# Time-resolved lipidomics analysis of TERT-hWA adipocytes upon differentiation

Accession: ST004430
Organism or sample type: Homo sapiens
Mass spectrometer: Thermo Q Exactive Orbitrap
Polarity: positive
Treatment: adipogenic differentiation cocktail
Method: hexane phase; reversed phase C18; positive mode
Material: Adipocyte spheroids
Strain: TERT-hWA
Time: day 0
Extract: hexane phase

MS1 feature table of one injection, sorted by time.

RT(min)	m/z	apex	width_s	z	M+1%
6.23	337.235	3.3e4	32	-	-
6.23	359.859	2.8e4	21	-	-
6.28	392.260	1.7e5	11	-	-
6.28	962.636	1.6e5	19	1	58
6.28	967.592	1.2e5	19	1	63
6.28	990.667	6.1e4	16	1	83
6.32	482.325	4.0e4	43	-	-
6.37	476.353	1.9e5	11	-	-
6.37	521.270	7.1e4	16	-	-
6.37	369.429	6.0e4	69	-	-
6.37	622.390	4.3e4	11	-	-
6.37	740.765	3.0e4	35	-	-
6.41	562.818	7.9e4	597	-	-
6.41	831.576	7.4e4	62	1	58
6.41	374.840	3.4e4	21	-	-
6.41	252.998	3.3e4	37	-	-
6.41	369.189	3.1e4	40	-	-
6.41	391.108	3.1e4	37	-	-
6.41	327.382	2.8e4	21	-	-
6.41	352.103	2.8e4	32	-	-
6.46	578.422	6.1e4	13	-	-
6.46	253.216	2.8e4	16	-	-
6.46	323.147	2.5e4	13	-	-
6.50	368.426	2.1e5	69	-	-
6.50	324.326	2.1e5	11	-	-
6.50	504.860	1.2e5	651	-	-
6.50	776.807	4.7e4	53	-	-
6.50	407.334	3.0e4	48	-	-
6.50	358.332	2.9e4	13	-	-
6.54	345.337	4.0e4	40	-	-
6.54	742.763	3.2e4	40	-	-
6.54	252.181	3.1e4	53	-	-
6.54	288.956	3.0e4	27	-	-
6.59	307.857	3.8e4	53	-	-
6.59	302.233	3.7e4	24	-	-
6.59	350.987	3.6e4	40	-	-
6.59	535.399	3.1e4	19	-	-
6.59	259.205	3.1e4	19	-	-
6.59	385.874	2.8e4	53	-	-
6.63	576.419	1.8e5	11	-	-
6.63	534.372	1.6e5	11	-	-
6.63	426.842	1.4e5	495	-	-
6.63	672.778	4.8e4	388	-	-
6.63	399.348	4.5e4	40	-	-
6.63	251.201	3.8e4	80	-	-
6.63	476.374	3.7e4	19	-	-
6.63	564.816	3.2e4	56	-	-
6.63	280.212	3.1e4	85	-	-
6.63	326.254	2.8e4	21	-	-
6.63	834.766	2.7e4	24	-	-
6.63	316.176	2.7e4	21	-	-
6.63	265.180	2.5e4	21	-	-
6.68	494.830	1.0e5	565	-	-
6.68	552.484	5.1e4	35	-	-
6.68	277.216	4.9e4	11	-	-
6.68	310.223	4.5e4	284	-	-
6.68	453.299	3.8e4	11	-	-
6.68	431.316	3.7e4	16	-	-
6.68	340.931	3.1e4	61	-	-
6.68	439.351	3.1e4	11	-	-
6.72	627.346	1.7e5	8	-	-
6.72	611.372	1.4e5	11	-	-
6.72	442.390	1.1e5	11	-	-
6.72	397.332	1.0e5	11	-	-
6.72	330.228	2.9e4	50	-	-
6.77	404.332	1.3e5	8	1	33
6.77	470.812	6.2e4	492	-	-
6.77	604.791	5.1e4	396	-	-
6.77	541.451	3.1e4	32	-	-
6.81	283.226	2.7e4	37	-	-
6.85	508.458	6.3e4	21	-	-
6.85	325.163	3.4e4	43	-	-
6.90	251.164	5.2e4	337	-	-
6.94	517.332	1.8e5	11	-	-
6.94	253.180	1.4e5	19	-	-
6.94	493.351	1.4e5	29	1	28
6.94	376.298	8.6e4	11	-	-
6.94	509.325	5.3e4	21	-	-
6.94	311.222	4.7e4	11	-	-
6.94	306.192	4.4e4	399	-	-
6.94	352.234	4.0e4	283	-	-
6.94	404.265	3.0e4	69	-	-
6.94	317.886	2.9e4	16	-	-
6.99	595.377	1.2e5	11	-	-
6.99	295.227	4.0e4	270	-	-
6.99	280.248	3.0e4	37	-	-
7.03	488.395	1.5e5	35	1	32
7.03	516.427	1.3e5	32	1	30
7.03	464.432	9.3e4	21	-	-
7.03	373.140	5.0e4	584	-	-
7.03	336.238	3.5e4	80	-	-
7.03	276.181	3.5e4	59	-	-
7.08	580.229	1.6e5	24	1	47
7.08	845.591	2.9e4	16	-	-
7.08	567.892	2.7e4	16	-	-
7.12	479.354	1.4e5	11	-	-
7.12	326.342	1.1e5	53	-	-
7.12	467.314	1.1e5	27	-	-
7.12	371.102	5.9e4	27	-	-
7.12	330.301	2.8e4	40	-	-
7.16	445.332	1.2e5	29	-	-
7.16	569.400	1.1e5	11	-	-
7.16	340.358	6.0e4	21	-	-
7.16	348.239	3.6e4	61	-	-
7.16	307.857	3.2e4	24	-	-
7.21	687.416	1.7e5	11	-	-
7.21	563.278	8.8e4	11	-	-
7.21	448.400	6.2e4	35	-	-
7.21	388.255	3.7e4	13	-	-
7.21	834.766	3.3e4	29	-	-
7.21	286.274	3.2e4	32	-	-
7.25	420.406	1.1e5	21	-	-
7.30	1159.686	1.3e5	11	1	68
7.30	1138.757	8.9e4	11	-	-
7.30	564.368	6.6e4	11	-	-
7.30	302.233	4.3e4	179	-	-
7.30	557.446	3.5e4	115	-	-
7.30	359.859	3.4e4	45	-	-
7.34	432.327	2.0e5	13	-	-
7.34	901.652	6.4e4	21	1	49
7.34	861.614	5.9e4	29	-	-
7.34	350.987	4.4e4	32	-	-
7.34	317.886	3.7e4	16	-	-
7.34	368.872	3.6e4	74	-	-
7.34	408.918	3.5e4	21	-	-
7.34	299.258	3.1e4	21	-	-
7.39	931.644	1.2e5	27	1	68
7.39	492.368	1.0e5	40	-	-
7.39	447.373	8.7e4	37	-	-
7.39	747.482	4.7e4	16	-	-
7.39	887.639	4.6e4	19	-	-
7.43	447.315	1.4e5	40	1	28
7.43	469.295	8.6e4	40	-	-
7.43	641.838	6.8e4	313	-	-
7.43	492.464	5.9e4	27	-	-
7.43	300.181	4.0e4	348	-	-
7.43	421.889	4.0e4	112	-	-
7.43	331.224	3.7e4	19	-	-
7.43	505.401	3.7e4	16	-	-
7.43	385.184	3.5e4	101	-	-
7.43	400.904	3.0e4	29	-	-
7.47	366.373	2.1e5	11	-	-
7.47	694.460	1.4e5	8	-	-
7.47	666.429	1.3e5	11	-	-
7.47	549.337	7.3e4	11	-	-
7.47	537.318	5.4e4	32	-	-
7.47	316.212	5.0e4	399	-	-
7.47	580.458	4.9e4	34	-	-
7.47	378.213	4.6e4	117	-	-
7.47	327.382	3.8e4	13	-	-
7.47	628.195	3.4e4	21	-	-
7.47	839.639	3.4e4	11	-	-
7.47	563.370	3.2e4	13	-	-
7.47	550.475	3.1e4	13	-	-
7.52	447.322	9.6e4	24	-	-
7.52	376.379	9.0e4	37	-	-
7.52	289.180	8.8e4	32	-	-
7.52	492.376	7.4e4	24	-	-
7.52	910.713	6.4e4	29	-	-
7.52	349.237	3.9e4	37	-	-
7.52	350.823	3.3e4	126	-	-
7.56	459.254	2.0e5	11	-	-
7.56	420.290	1.8e5	11	-	-
7.56	609.335	1.6e5	8	-	-
7.56	358.854	1.5e5	651	-	-
7.56	698.793	5.6e4	358	-	-
7.56	283.152	3.8e4	85	-	-
7.56	326.269	3.0e4	48	-	-
7.61	435.327	7.6e4	11	-	-
7.65	444.406	1.6e5	16	-	-
7.65	276.217	3.7e4	193	-	-
7.65	688.764	3.2e4	160	-	-
7.70	472.438	1.9e5	13	-	-
7.70	427.380	1.0e5	11	-	-
7.70	724.507	9.1e4	13	-	-
7.70	393.288	6.1e4	74	-	-
7.70	304.212	4.3e4	401	-	-
7.70	424.898	3.7e4	102	-	-
7.74	495.414	1.2e5	40	-	-
7.74	340.358	1.2e5	13	-	-
7.74	572.848	8.5e4	557	-	-
7.74	493.370	7.6e4	13	-	-
7.74	534.416	5.6e4	34	-	-
7.74	834.766	4.3e4	169	-	-
7.74	489.877	3.3e4	99	-	-
7.74	496.827	3.2e4	27	-	-
7.78	307.191	2.0e5	13	-	-
7.78	649.403	1.9e5	11	-	-
7.78	893.686	7.6e4	21	-	-
7.78	562.484	7.2e4	35	-	-
7.78	442.390	4.2e4	21	-	-
7.78	294.264	4.0e4	59	-	-
7.78	316.249	3.5e4	177	-	-
7.78	699.796	3.5e4	19	-	-
7.78	399.251	3.1e4	72	-	-
7.83	544.437	1.6e5	11	-	-
7.83	309.284	3.5e4	48	-	-
7.87	873.623	4.6e4	24	-	-
7.87	476.906	3.4e4	40	-	-
7.87	406.244	3.3e4	112	-	-
7.87	272.945	3.2e4	27	-	-
7.92	463.320	1.0e5	42	1	36
7.92	766.779	5.2e4	358	-	-
7.92	431.238	3.0e4	16	-	-
7.96	541.451	3.5e4	48	-	-
7.96	336.238	3.5e4	37	-	-
7.96	631.810	3.3e4	29	-	-
7.96	844.794	2.8e4	51	-	-
8.00	496.380	1.1e5	11	-	-
8.00	352.358	8.2e4	11	-	-
8.00	468.348	7.5e4	11	-	-
8.00	448.437	5.8e4	27	-	-
8.05	368.883	1.9e5	761	-	-
8.05	448.275	9.0e4	11	-	-
8.05	269.075	5.1e4	533	-	-
8.09	461.306	2.0e5	16	1	35
8.09	558.359	1.9e5	11	-	-
8.09	535.283	1.4e5	11	-	-
8.09	300.254	3.4e4	91	-	-
8.14	576.406	8.7e4	11	-	-
8.14	604.437	8.0e4	13	-	-
8.14	592.552	4.6e4	13	-	-
8.14	322.296	3.5e4	27	-	-
8.14	954.758	2.7e4	24	-	-
8.18	620.777	3.8e4	97	-	-
8.18	974.815	3.1e4	21	-	-
8.23	722.492	1.9e5	11	-	-
8.23	544.458	1.8e5	24	1	33
8.23	571.379	1.5e5	16	-	-
8.23	537.357	8.3e4	21	-	-
8.23	330.301	2.6e4	16	-	-
8.27	393.340	8.4e4	21	-	-
8.27	332.840	3.7e4	97	-	-
8.27	468.891	3.3e4	126	-	-
8.31	475.379	1.7e5	35	1	32
8.31	754.506	1.1e5	11	-	-
8.31	366.374	8.0e4	11	-	-
8.31	462.147	5.5e4	139	-	-
8.31	445.335	5.1e4	16	-	-
8.31	483.292	4.5e4	16	-	-
8.31	368.872	3.6e4	45	-	-
8.31	348.239	2.8e4	29	-	-
8.36	497.361	2.0e5	32	1	38
8.36	654.248	1.5e5	16	1	65
8.36	404.265	3.0e4	104	-	-
8.40	486.798	3.0e4	24	-	-
8.40	496.827	2.9e4	64	-	-
8.45	371.102	3.6e4	35	-	-
8.45	390.249	3.6e4	83	-	-
8.45	699.797	2.6e4	24	-	-
8.49	558.359	1.6e5	11	-	-
8.49	535.283	1.5e5	11	-	-
8.49	585.359	1.1e5	13	1	45
8.49	578.374	5.8e4	13	-	-
8.49	513.336	4.8e4	30	-	-
8.49	560.424	3.1e4	16	-	-
8.49	271.153	2.9e4	35	-	-
8.49	480.159	2.8e4	24	-	-
8.54	569.363	2.1e5	11	-	-
8.54	679.450	6.1e4	13	-	-
8.54	332.332	5.9e4	22	-	-
8.54	696.476	5.5e4	14	-	-
8.54	317.886	2.9e4	51	-	-
8.54	439.873	2.7e4	19	-	-
8.58	569.386	1.0e5	11	-	-
8.58	724.508	1.0e5	19	1	47
8.58	564.430	6.0e4	11	-	-
8.58	701.432	4.2e4	11	-	-
8.58	309.168	3.3e4	35	-	-
8.63	295.116	2.9e4	27	-	-
8.67	461.306	1.2e5	13	-	-
8.67	548.526	6.1e4	19	-	-
8.67	316.176	3.2e4	102	-	-
8.67	283.116	3.0e4	94	-	-
8.67	271.227	2.9e4	51	-	-
8.72	699.453	1.3e5	11	-	-
8.72	694.497	9.4e4	11	-	-
8.72	394.405	8.3e4	11	-	-
8.72	258.170	3.8e4	211	-	-
8.76	404.411	6.1e4	24	-	-
8.76	311.185	2.9e4	51	-	-
8.81	506.401	1.5e5	11	-	-
8.81	253.216	3.0e4	54	-	-
8.85	481.474	4.9e4	19	-	-
8.85	325.200	3.3e4	46	-	-
8.85	333.000	2.9e4	24	-	-
8.90	609.395	1.7e5	11	1	36
8.90	654.454	6.8e4	11	-	-
8.90	534.453	3.8e4	32	-	-
8.90	319.285	2.7e4	21	-	-
8.90	808.753	2.4e4	21	-	-
8.94	383.332	7.1e4	11	-	-
8.94	489.395	4.4e4	30	-	-
8.94	444.287	3.9e4	40	-	-
8.94	294.264	3.6e4	35	-	-
8.94	482.289	3.4e4	16	-	-
8.94	283.226	3.1e4	94	-	-
8.94	309.284	3.1e4	32	-	-
8.94	480.159	2.9e4	19	-	-
8.94	330.301	2.8e4	11	-	-
8.94	418.811	2.8e4	19	-	-
8.98	422.343	1.8e5	11	1	36
8.98	662.479	1.2e5	13	-	-
8.98	631.474	6.9e4	11	-	-
8.98	511.377	5.2e4	27	-	-
8.98	400.234	3.8e4	67	-	-
8.98	332.243	3.2e4	38	-	-
9.03	271.033	6.4e4	190	-	-
9.03	368.872	2.9e4	49	-	-
9.03	280.212	2.3e4	14	-	-
9.07	499.290	5.6e4	16	-	-
9.07	974.814	2.8e4	19	-	-
9.07	359.859	2.7e4	40	-	-
9.07	330.264	2.4e4	30	-	-
9.12	782.537	1.7e5	11	-	-
9.12	733.448	1.1e5	11	-	-
9.12	269.175	4.7e4	318	-	-
9.12	319.225	3.2e4	46	-	-
9.16	381.342	3.4e4	22	-	-
9.16	309.131	3.3e4	40	-	-
9.16	334.837	3.3e4	37	-	-
9.16	635.880	3.2e4	30	-	-
9.21	700.495	1.1e5	11	-	-
9.21	699.797	3.1e4	19	-	-
9.25	604.401	1.5e5	11	-	-
9.25	607.392	1.4e5	11	-	-
9.25	624.419	1.2e5	11	-	-
9.25	629.373	1.1e5	14	-	-
9.25	729.450	8.6e4	11	-	-
9.25	356.910	3.7e4	46	-	-
9.25	427.246	3.1e4	46	-	-
9.30	632.432	1.2e5	11	-	-
9.30	504.500	6.4e4	19	-	-
9.30	295.116	3.1e4	27	-	-
9.34	631.497	1.9e5	14	-	-
9.34	346.347	3.9e4	16	-	-
9.34	421.889	3.7e4	75	-	-
9.34	760.610	3.5e4	11	-	-
9.34	273.139	2.8e4	51	-	-
9.39	713.457	1.6e5	41	1	55
9.39	709.826	5.3e4	307	-	-
9.44	760.202	1.8e5	14	1	61
9.44	525.393	4.3e4	32	-	-
9.44	309.168	3.2e4	54	-	-
9.44	844.794	3.1e4	41	-	-
9.48	672.500	1.8e5	11	1	48
9.48	710.492	1.8e5	11	-	-
9.48	602.422	1.4e5	11	-	-
9.48	658.483	1.1e5	11	-	-
9.48	791.526	9.2e4	11	-	-
9.48	644.468	9.1e4	11	-	-
9.48	572.489	8.8e4	14	-	-
9.48	634.388	7.8e4	11	-	-
9.48	578.374	6.4e4	11	-	-
9.48	565.387	6.0e4	11	-	-
9.48	327.142	5.6e4	316	-	-
9.48	666.604	5.0e4	22	-	-
9.48	776.807	4.6e4	182	-	-
9.48	251.127	4.3e4	286	-	-
9.48	503.410	3.8e4	24	-	-
9.48	320.244	3.0e4	94	-	-
9.48	742.763	3.0e4	99	-	-
9.53	959.660	9.3e4	11	-	-
9.53	305.136	8.3e4	11	-	-
9.53	640.588	6.0e4	24	-	-
9.53	255.196	5.8e4	425	-	-
9.53	283.191	3.1e4	110	-	-
9.53	432.281	2.9e4	24	-	-
9.57	507.348	1.1e5	11	-	-
9.57	728.267	6.4e4	11	-	-
9.57	377.327	4.6e4	182	-	-
9.57	276.181	3.9e4	171	-	-
9.57	444.288	3.7e4	38	-	-
9.62	581.398	1.1e5	11	-	-
9.62	425.215	9.0e4	366	-	-
9.62	324.275	2.8e4	24	-	-
9.66	540.161	7.7e4	13	-	-
9.66	597.371	5.3e4	11	-	-
9.70	317.136	3.6e4	94	-	-
9.70	294.264	3.5e4	51	-	-
9.70	300.254	3.3e4	51	-	-
9.70	399.250	3.3e4	43	-	-
9.70	433.366	3.3e4	16	-	-
9.70	326.254	3.2e4	83	-	-
9.70	367.173	3.2e4	22	-	-
9.75	620.777	2.9e4	43	-	-
9.79	404.301	3.0e4	35	-	-
9.84	532.471	1.1e5	13	-	-
9.84	510.489	8.5e4	11	-	-
9.84	261.110	6.1e4	310	-	-
9.84	252.181	3.3e4	40	-	-
9.84	332.840	3.2e4	30	-	-
9.84	381.189	3.0e4	100	-	-
9.84	311.185	2.9e4	24	-	-
9.84	281.136	2.9e4	70	-	-
9.88	383.332	5.8e4	13	-	-
9.88	334.837	3.2e4	40	-	-
9.88	385.873	2.9e4	27	-	-
9.88	308.207	2.8e4	19	-	-
9.93	558.487	1.7e5	14	1	36
